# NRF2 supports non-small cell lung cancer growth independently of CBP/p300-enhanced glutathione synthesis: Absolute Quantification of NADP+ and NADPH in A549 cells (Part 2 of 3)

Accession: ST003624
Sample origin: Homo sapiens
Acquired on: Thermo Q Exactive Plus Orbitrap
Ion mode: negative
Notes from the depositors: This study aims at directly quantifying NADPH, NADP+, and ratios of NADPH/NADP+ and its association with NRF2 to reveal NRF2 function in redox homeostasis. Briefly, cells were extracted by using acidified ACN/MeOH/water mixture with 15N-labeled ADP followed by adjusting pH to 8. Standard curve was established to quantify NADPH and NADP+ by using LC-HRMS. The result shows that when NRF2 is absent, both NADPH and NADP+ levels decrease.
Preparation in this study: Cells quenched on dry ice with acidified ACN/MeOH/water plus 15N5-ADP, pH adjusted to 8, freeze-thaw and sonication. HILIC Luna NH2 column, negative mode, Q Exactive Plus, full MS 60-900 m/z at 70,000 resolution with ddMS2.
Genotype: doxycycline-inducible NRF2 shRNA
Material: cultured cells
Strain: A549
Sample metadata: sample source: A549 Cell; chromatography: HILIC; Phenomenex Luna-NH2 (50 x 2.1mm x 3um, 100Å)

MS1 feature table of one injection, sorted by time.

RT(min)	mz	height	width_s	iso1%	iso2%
7.81	127.002	1.7e6	3	-	-
7.82	73.030	4.1e5	3	-	-
7.83	94.981	1.1e6	3	-	-
7.84	60.017	1.8e6	2	3	-
7.86	76.970	3.1e5	3	-	-
7.86	172.952	8.3e4	12	-	-
7.87	73.030	4.0e5	2	-	-
7.87	175.043	1.0e6	5	-	-
7.87	132.982	4.2e5	1	-	-
7.87	82.954	2.2e5	3	-	-
7.88	60.017	1.9e6	1	-	-
7.88	94.981	1.1e6	3	-	-
7.88	116.929	2.0e5	33	-	-
7.89	173.958	1.1e6	58	-	-
7.90	76.970	3.3e5	11	-	-
7.90	172.951	8.5e4	9	-	-
7.90	175.043	1.2e6	4	-	-
7.90	94.981	1.1e6	10	-	-
7.90	156.944	1.0e6	2	-	-
7.94	155.002	3.8e5	18	-	-
7.94	99.007	2.3e5	9	-	-
7.95	127.002	1.7e6	4	-	-
7.95	61.989	9.7e5	6	-	-
7.96	132.982	4.2e5	5	-	-
7.96	82.954	2.1e5	4	-	-
7.97	60.017	1.8e6	1	-	-
7.98	68.996	1.2e5	51	-	-
7.99	155.947	1.6e6	10	-	-
7.99	156.944	1.0e6	5	-	-
7.99	132.982	4.2e5	3	-	-
8.00	175.043	1.0e6	4	-	-
8.01	60.017	1.6e6	2	-	-
8.02	175.043	1.1e6	2	-	-
8.03	127.002	1.7e6	2	-	-
8.03	156.944	1.0e6	3	-	-
8.03	375.997	1.3e5	301	-	-
8.04	73.030	4.1e5	2	-	-
8.05	172.951	8.8e4	6	-	-
8.05	60.017	1.9e6	5	-	-
8.07	127.002	1.7e6	4	-	-
8.07	83.025	2.2e5	16	-	-
8.08	155.947	1.7e6	4	-	-
8.08	175.043	1.1e6	4	-	-
8.08	76.970	3.1e5	3	-	-
8.08	172.951	7.7e4	6	-	-
8.08	156.944	1.2e6	13	-	-
8.10	61.021	7.6e4	5	-	-
8.11	61.989	9.6e5	5	-	-
8.11	73.030	4.0e5	2	-	-
8.11	82.954	2.0e5	3	-	-
8.12	132.982	4.2e5	4	-	-
8.12	99.007	2.1e5	1	-	-
8.12	154.941	1.1e5	9	-	-
8.12	172.951	8.0e4	6	-	-
8.13	60.017	1.9e6	1	-	-
8.15	73.030	4.1e5	7	-	-
8.15	175.043	1.1e6	4	-	-
8.15	76.970	3.1e5	3	-	-
8.17	60.017	1.9e6	1	3	-
8.17	172.951	8.1e4	8	-	-
8.18	155.947	1.5e6	5	-	-
8.20	94.981	1.1e6	9	-	-
8.20	175.043	1.0e6	2	-	-
8.20	99.007	2.2e5	2	-	-
8.20	60.017	1.9e6	4	3	-
8.20	132.982	4.5e5	4	-	-
8.21	127.002	1.7e6	3	-	-
8.22	76.970	3.1e5	4	-	-
8.22	172.951	8.3e4	11	-	-
8.23	60.017	1.9e6	1	-	-
8.23	141.013	2.7e5	6	-	-
8.24	127.002	1.7e6	3	-	-
8.24	61.989	1.0e6	13	-	-
8.24	76.970	2.8e5	1	-	-
8.25	142.021	1.6e6	4	-	-
8.25	94.981	1.1e6	4	-	-
8.25	132.982	4.6e5	4	-	-
8.25	73.030	4.2e5	3	-	-
8.25	99.007	2.1e5	3	-	-
8.25	83.025	2.1e5	17	-	-
8.25	68.996	1.3e5	27	-	-
8.26	73.030	3.9e5	2	-	-
8.28	73.030	4.1e5	4	-	-
8.28	76.970	3.1e5	2	-	-
8.28	99.007	2.0e5	1	-	-
8.29	60.017	1.8e6	1	-	-
8.29	127.002	1.7e6	5	-	-
8.29	155.947	1.6e6	6	-	-
8.29	172.951	8.9e4	9	-	-
8.29	76.970	3.0e5	2	-	-
8.29	141.012	2.9e5	11	-	-
8.29	99.007	2.2e5	3	-	-
8.32	155.947	1.7e6	6	-	-
8.32	156.944	1.1e6	12	-	-
8.33	60.017	1.9e6	2	-	-
8.33	141.012	2.7e5	7	-	-
8.33	132.982	4.3e5	6	3	-
8.33	73.030	4.2e5	1	-	-
8.34	94.981	1.1e6	3	-	-
8.34	99.007	2.2e5	4	-	-
8.34	141.024	2.1e5	3	-	-
8.35	154.942	1.1e5	5	-	-
8.36	60.017	1.9e6	2	3	-
8.36	172.951	8.4e4	8	-	-
8.37	73.030	4.1e5	2	-	-
8.37	94.981	1.1e6	2	-	-
8.37	61.989	1.0e6	3	-	-
8.38	127.002	1.8e6	2	-	-
8.39	60.017	1.9e6	2	-	-
8.39	175.043	1.2e6	9	-	-
8.41	127.002	1.6e6	1	-	-
8.41	94.981	1.0e6	3	-	-
8.41	132.982	4.3e5	4	-	-
8.41	60.017	1.9e6	1	3	-
8.42	82.954	2.0e5	3	-	-
8.44	155.947	1.5e6	4	-	-
8.45	142.021	1.5e6	5	-	-
8.45	76.970	2.9e5	1	-	-
8.46	61.989	1.0e6	7	-	-
8.47	127.002	1.6e6	4	-	-
8.47	73.030	3.9e5	4	-	-
8.47	94.981	1.1e6	4	-	-
8.47	76.970	2.9e5	1	-	-
8.49	82.954	2.1e5	7	-	-
8.50	116.929	1.9e5	20	-	-
8.50	172.952	8.3e4	7	-	-
8.50	172.951	7.9e4	12	-	-
8.51	94.981	1.0e6	2	-	-
8.51	155.002	3.5e5	6	-	-
8.51	155.947	1.6e6	7	-	-
8.51	156.944	1.1e6	7	-	-
8.51	76.970	2.9e5	3	-	-
8.51	154.954	9.4e4	11	-	-
8.53	127.002	1.7e6	4	-	-
8.54	175.043	1.1e6	4	-	-
8.54	61.989	1.0e6	11	-	-
8.54	132.982	4.8e5	6	-	-
8.54	73.030	4.0e5	3	-	-
8.55	60.017	1.6e6	1	-	-
8.56	99.007	1.6e5	3	-	-
8.57	175.043	1.1e6	2	-	-
8.57	76.970	3.0e5	3	-	-
8.57	172.951	7.8e4	4	-	-
8.59	132.982	4.4e5	3	-	-
8.60	82.954	2.2e5	3	-	-
8.60	83.025	2.0e5	2	-	-
8.60	154.954	9.1e4	8	-	-
8.61	127.002	1.7e6	6	-	-
8.61	94.981	1.1e6	7	-	-
8.61	68.996	1.2e5	7	-	-
8.62	142.021	1.6e6	3	-	-
8.62	155.947	1.5e6	7	-	-
8.62	173.958	1.0e6	14	-	-
8.62	83.025	1.8e5	2	-	-
8.62	172.951	8.3e4	7	-	-
8.63	175.043	1.0e6	2	-	-
8.64	73.030	3.9e5	4	-	-
8.65	60.017	1.8e6	1	3	-
8.67	82.954	2.1e5	3	-	-
8.68	175.043	1.0e6	5	-	-
8.70	156.944	1.1e6	9	-	-
8.71	172.951	8.3e4	8	-	-
8.72	60.017	1.9e6	2	-	-
8.72	155.947	1.6e6	4	-	-
8.72	94.981	1.1e6	4	-	-
8.72	73.030	4.1e5	2	-	-
8.74	60.017	1.8e6	1	-	-
8.74	127.002	1.7e6	15	-	-
8.74	132.982	4.3e5	5	-	-
8.75	83.025	2.0e5	2	-	-
8.75	78.959	1.2e5	7	-	-
8.76	94.981	1.0e6	2	-	-
8.77	83.025	2.1e5	2	-	-
8.78	61.989	1.0e6	17	-	-
8.78	155.002	3.7e5	9	-	-
8.78	175.043	1.1e6	1	-	-
8.78	76.970	2.8e5	2	-	-
8.78	99.007	2.3e5	12	-	-
8.78	116.929	2.0e5	8	-	-
8.78	216.989	1.1e5	213	-	-
8.78	154.942	1.1e5	8	-	-
8.78	172.951	8.5e4	8	-	-
8.79	60.017	1.8e6	1	4	-
8.80	155.947	1.6e6	4	-	-
8.80	175.043	1.1e6	3	-	-
8.80	156.944	1.0e6	16	-	-
8.80	132.982	4.7e5	4	2	-
8.82	154.941	1.1e5	6	-	-
8.82	82.954	2.1e5	4	-	-
8.83	94.981	1.1e6	3	-	-
8.83	142.020	1.6e6	2	-	-
8.83	76.970	3.3e5	6	-	-
8.85	73.030	4.2e5	3	-	-
8.86	83.025	2.1e5	6	-	-
8.87	82.954	1.9e5	12	-	-
8.87	60.017	1.9e6	1	3	-
8.87	155.947	1.6e6	3	-	-
8.87	175.043	1.1e6	3	-	-
8.87	94.981	1.1e6	5	-	-
8.87	132.982	4.4e5	4	-	-
8.88	141.012	2.7e5	11	-	-
8.88	73.030	4.1e5	10	-	-
8.91	60.017	1.8e6	1	-	-
8.92	155.947	1.5e6	3	-	-
8.92	76.970	2.8e5	2	-	-
8.93	175.043	1.1e6	3	-	-
8.93	94.981	1.0e6	1	-	-
8.94	83.025	2.1e5	1	-	-
8.95	76.970	2.8e5	2	-	-
8.96	155.947	1.4e6	2	-	-
8.96	175.043	1.0e6	4	-	-
8.96	83.025	1.9e5	1	-	-
8.96	127.002	1.7e6	6	-	-
8.96	132.982	4.4e5	11	-	-
8.96	155.002	3.8e5	5	-	-
8.97	94.981	1.1e6	2	-	-
8.97	99.007	1.9e5	2	-	-
8.99	76.970	3.0e5	2	-	-
8.99	60.017	1.8e6	1	-	-
9.00	154.942	1.0e5	5	-	-
9.01	175.043	1.0e6	2	-	-
9.01	94.981	1.0e6	2	-	-
9.02	127.002	1.6e6	2	-	-
9.02	76.970	2.9e5	2	-	-
9.02	154.942	1.0e5	5	-	-
9.02	172.951	8.8e4	16	-	-
9.02	61.021	7.3e4	1	-	-
9.03	99.007	1.9e5	2	-	-
9.04	175.043	1.0e6	1	-	-
9.05	142.021	1.5e6	5	-	-
9.05	73.030	4.0e5	2	-	-
9.05	127.002	1.7e6	5	-	-
9.05	156.944	1.0e6	2	-	-
9.05	132.982	4.5e5	3	-	-
9.06	155.947	1.6e6	4	-	-
9.07	175.043	1.0e6	3	-	-
9.09	73.030	3.7e5	2	-	-
9.09	83.025	2.1e5	13	-	-
9.09	156.944	1.0e6	3	-	-
9.10	76.970	3.3e5	4	-	-
9.12	127.002	1.6e6	2	-	-
9.13	155.947	1.7e6	2	-	-
9.13	173.958	1.4e6	25	-	-
9.13	175.043	1.2e6	4	-	-
9.13	174.955	9.1e5	263	-	-
9.13	99.007	2.4e5	11	-	-
9.13	116.929	2.2e5	7	-	-
9.13	78.959	1.1e5	147	-	-
9.13	172.966	1.0e5	111	-	-
9.14	73.030	4.2e5	6	-	-
9.15	127.002	1.6e6	1	-	-
9.15	94.981	1.1e6	7	-	-
9.15	76.970	3.3e5	4	-	-
9.15	82.954	1.9e5	7	-	-
9.15	172.951	8.3e4	12	-	-
9.17	142.021	1.6e6	4	-	-
9.18	61.021	7.3e4	8	-	-
9.19	155.947	1.7e6	4	-	-
9.19	156.944	1.1e6	9	-	-
9.19	141.013	2.5e5	4	-	-
9.20	82.954	1.6e5	3	-	-
9.21	132.982	4.5e5	5	-	-
9.21	94.981	1.0e6	2	-	-
9.24	76.970	2.8e5	2	-	-
9.24	82.954	2.3e5	2	-	-
9.24	116.929	2.1e5	11	-	-
9.24	127.002	1.7e6	2	-	-
9.24	175.043	1.0e6	2	-	-
9.24	94.981	1.0e6	1	-	-
9.26	132.982	4.2e5	2	-	-
9.26	172.951	8.0e4	5	-	-
9.26	76.970	2.7e5	3	-	-
9.27	142.021	1.6e6	7	-	-
9.27	156.944	9.9e5	3	-	-
9.29	127.002	1.6e6	3	-	-
9.29	60.017	1.9e6	3	3	-
9.29	175.043	1.1e6	4	-	-
9.29	172.951	7.9e4	6	-	-
9.30	132.982	4.2e5	1	-	-
9.31	94.981	1.1e6	4	-	-
9.31	83.025	2.1e5	2	-	-
9.32	173.958	1.0e6	6	-	-
9.32	621.003	8.6e4	307	-	-
9.32	141.012	2.8e5	7	-	-
9.33	142.020	1.6e6	4	-	-
9.33	76.970	2.8e5	3	-	-
9.33	175.043	1.0e6	4	-	-
9.34	172.951	8.3e4	9	-	-
9.34	62.022	7.2e4	157	-	-
9.34	155.947	1.5e6	4	-	-
9.34	173.958	1.1e6	12	-	-
9.37	132.982	4.3e5	5	-	-
9.37	73.030	4.2e5	12	-	-
9.37	76.970	3.0e5	4	-	-
9.38	83.025	2.1e5	30	-	-
9.40	143.021	3.1e5	42	-	-
9.40	172.951	7.8e4	7	-	-
9.40	175.043	1.1e6	5	-	-
9.41	156.944	9.7e5	1	-	-
9.41	132.982	4.5e5	4	-	-
9.41	60.017	1.9e6	2	3	-
9.43	155.002	4.0e5	4	-	-
9.44	127.002	1.7e6	2	-	-
9.44	94.981	1.1e6	6	-	-
9.44	61.989	1.0e6	1	-	-
9.44	76.970	3.2e5	3	-	-
9.46	61.021	7.1e4	8	-	-
9.46	172.966	7.0e4	8	-	-
9.46	155.947	1.6e6	6	-	-
9.46	156.944	1.1e6	5	-	-
9.46	76.970	2.8e5	3	-	-
9.48	172.951	7.7e4	8	-	-
9.48	60.017	1.9e6	4	-	-
9.48	61.989	1.0e6	10	-	-
9.48	155.002	3.5e5	2	4	-
9.48	99.007	2.2e5	8	-	-
9.49	94.981	1.0e6	4	-	-
9.51	127.002	1.6e6	3	-	-
9.51	73.030	4.5e5	3	-	-
9.52	155.002	3.3e5	2	-	-
9.52	82.954	2.1e5	1	-	-
9.52	172.951	9.4e4	9	-	-
9.53	73.030	4.3e5	3	-	-
9.54	156.944	1.0e6	3	-	-
9.54	154.956	7.1e4	4	-	-
9.54	142.020	1.6e6	4	-	-
9.54	127.002	1.6e6	2	-	-
9.54	175.043	1.0e6	9	-	-
9.54	155.002	3.5e5	2	-	-
9.54	99.007	1.8e5	2	-	-
9.56	82.954	2.0e5	2	-	-
9.58	127.002	1.6e6	3	-	-
9.59	155.947	1.6e6	8	-	-
9.60	82.954	1.8e5	4	-	-
9.61	142.020	1.5e6	4	-	-
9.62	94.981	1.1e6	7	-	-
9.62	172.951	8.0e4	6	-	-
9.62	175.043	1.1e6	6	-	-
9.62	76.970	2.9e5	2	-	-
9.63	155.947	1.5e6	4	-	-
9.63	156.944	1.0e6	5	-	-
9.63	127.002	1.6e6	4	-	-
9.63	99.007	2.3e5	5	-	-
9.63	172.951	8.0e4	5	-	-
9.65	94.981	9.9e5	1	-	-
9.67	155.947	1.5e6	3	-	-
9.67	156.944	1.0e6	4	-	-
9.68	94.981	1.1e6	3	-	-
9.69	60.017	1.9e6	2	-	-
9.70	68.996	1.2e5	11	-	-
9.70	132.982	4.4e5	2	-	-
9.72	142.020	1.6e6	1	-	-
9.73	127.002	1.6e6	3	-	-
9.73	94.981	1.0e6	2	-	-
9.74	155.947	1.5e6	5	-	-
9.74	175.043	1.1e6	5	-	-
9.74	156.944	1.0e6	7	-	-
9.75	82.954	2.3e5	10	-	-
9.75	116.929	2.2e5	28	-	-
9.77	61.018	1.9e6	2	-	-
9.77	132.982	4.2e5	3	-	-
9.79	61.989	1.0e6	17	-	-
9.79	127.002	1.7e6	4	-	-
9.79	172.951	7.9e4	8	-	-
9.80	60.017	1.9e6	2	-	-
9.80	175.043	1.1e6	3	-	-
9.81	73.030	4.2e5	10	-	-
9.82	132.982	4.6e5	3	-	-
9.82	76.970	3.2e5	2	-	-
9.83	142.020	1.6e6	3	-	-
9.83	154.942	1.0e5	5	-	-
9.85	175.043	1.0e6	1	-	-
9.85	132.982	4.2e5	2	-	-
9.86	172.951	7.7e4	10	-	-
9.86	172.952	7.6e4	3	-	-
9.86	156.944	9.4e5	3	-	-
9.88	82.954	2.1e5	6	-	-
9.89	60.017	1.8e6	2	-	-
9.91	99.007	2.0e5	1	-	-
9.93	127.002	1.7e6	5	-	-
9.93	175.043	1.1e6	6	-	-
9.93	94.981	1.1e6	4	-	-
9.93	132.982	4.2e5	5	-	-
9.93	76.970	3.1e5	6	-	-
9.93	116.929	1.9e5	7	-	-
9.93	68.996	1.1e5	5	-	-
9.94	60.017	1.9e6	2	3	-
9.95	156.944	1.0e6	5	-	-
9.96	82.954	2.1e5	2	-	-
9.97	60.017	1.9e6	1	-	-
9.98	127.002	1.6e6	2	-	-
9.98	94.981	1.1e6	5	-	-
9.98	61.988	9.8e5	3	-	-
9.98	73.030	4.2e5	3	-	-
9.99	155.947	1.6e6	12	-	-
9.99	374.993	1.2e6	384	-	-
9.99	175.043	1.2e6	2	-	-
9.99	156.944	1.1e6	3	-	-
9.99	132.982	4.5e5	3	-	-
10.00	141.023	2.6e5	67	-	-
